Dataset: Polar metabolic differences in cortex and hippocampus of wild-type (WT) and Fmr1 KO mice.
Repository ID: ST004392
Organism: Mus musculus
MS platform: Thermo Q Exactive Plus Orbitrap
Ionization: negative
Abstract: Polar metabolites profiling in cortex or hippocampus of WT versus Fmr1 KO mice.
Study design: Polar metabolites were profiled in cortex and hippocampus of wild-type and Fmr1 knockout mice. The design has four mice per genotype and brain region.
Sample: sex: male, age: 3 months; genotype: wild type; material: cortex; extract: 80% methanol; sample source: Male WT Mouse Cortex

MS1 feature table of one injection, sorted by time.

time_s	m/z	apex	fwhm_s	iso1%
371	154.050	4.2e4	20	-
371	292.167	4.3e4	23	-
372	89.020	1.0e5	4	-
372	148.062	8.7e4	20	-
372	137.035	6.3e4	39	-
372	157.051	4.6e4	4	-
372	125.035	4.2e4	10	-
374	119.034	3.0e5	19	-
374	78.958	2.4e5	6	-
374	124.985	1.9e5	14	-
374	126.994	1.8e5	9	-
374	110.035	1.2e5	10	-
374	126.904	5.3e4	22	-
374	325.071	3.8e4	12	-
375	89.020	9.8e4	16	-
375	96.976	6.4e4	9	-
375	93.044	3.8e4	22	-
376	124.996	1.1e5	10	-
376	185.012	6.2e4	19	-
376	185.029	5.8e4	25	-
376	124.982	5.5e4	14	-
378	186.025	3.8e5	30	-
378	207.003	1.3e5	25	-
378	187.025	1.1e5	29	-
378	264.060	1.1e5	20	-
378	346.081	9.5e4	23	-
378	144.957	6.2e4	20	-
378	274.968	5.2e4	12	-
378	186.114	5.0e4	59	-
378	126.091	4.2e4	16	-
378	306.943	4.1e4	17	-
378	390.059	3.9e4	13	-
378	152.046	3.6e4	22	-
379	317.018	4.0e5	22	10
379	333.003	2.1e5	14	-
379	110.984	1.4e5	30	-
379	375.034	6.9e4	19	-
379	189.087	5.9e4	40	-
379	393.034	5.9e4	17	-
379	315.039	5.0e4	10	-
379	81.952	4.8e4	19	-
379	155.107	3.8e4	133	-
380	288.946	5.6e4	13	-
381	315.003	3.1e5	13	8
381	143.107	2.8e5	36	-
381	125.990	2.2e5	22	-
381	476.108	1.5e5	14	-
381	146.972	8.3e4	20	-
381	336.080	7.7e4	16	-
381	298.957	6.4e4	19	-
381	348.097	1.1e5	16	14
382	124.994	1.9e5	14	-
382	125.004	9.4e4	6	-
382	124.945	6.5e4	19	-
382	124.978	6.1e4	7	-
382	202.968	4.7e4	20	-
382	286.189	4.6e4	25	-
382	273.976	3.9e4	8	-
382	432.075	3.7e4	13	31
382	408.128	3.9e4	23	38
384	121.040	2.5e5	23	-
384	78.958	2.4e5	4	-
384	124.985	1.6e5	7	-
384	350.109	1.5e5	33	-
384	376.934	1.2e5	20	17
384	152.995	8.0e4	30	-
384	124.999	5.6e4	14	-
384	288.996	4.0e4	20	-
384	199.133	3.8e4	107	-
385	163.060	3.1e5	20	9
385	121.028	3.1e5	17	-
385	369.061	1.5e5	16	15
385	125.035	5.2e4	16	-
385	185.013	5.1e4	13	-
385	158.045	5.0e4	27	-
387	124.996	1.5e5	6	-
387	125.005	5.4e4	6	-
387	708.350	4.7e4	13	-
388	146.081	1.6e5	19	-
388	124.995	1.3e5	7	-
388	429.092	6.1e4	13	14
389	222.098	3.6e5	26	-
389	258.182	1.2e5	19	13
389	359.077	9.4e4	16	-
390	359.039	3.8e4	33	-
391	155.045	3.3e5	29	-
391	142.997	2.0e5	7	-
391	107.035	1.5e5	6	-
391	250.072	9.2e4	17	-
391	89.020	6.3e4	7	-
391	406.112	5.4e4	29	10
391	265.044	5.3e4	14	-
391	123.901	4.3e4	42	-
391	135.030	4.0e4	9	-
392	153.029	2.0e5	17	-
392	106.980	2.0e5	7	-
392	277.025	1.7e5	12	-
392	251.067	9.8e4	17	15
392	161.008	7.4e4	71	-
394	189.131	5.2e4	158	-
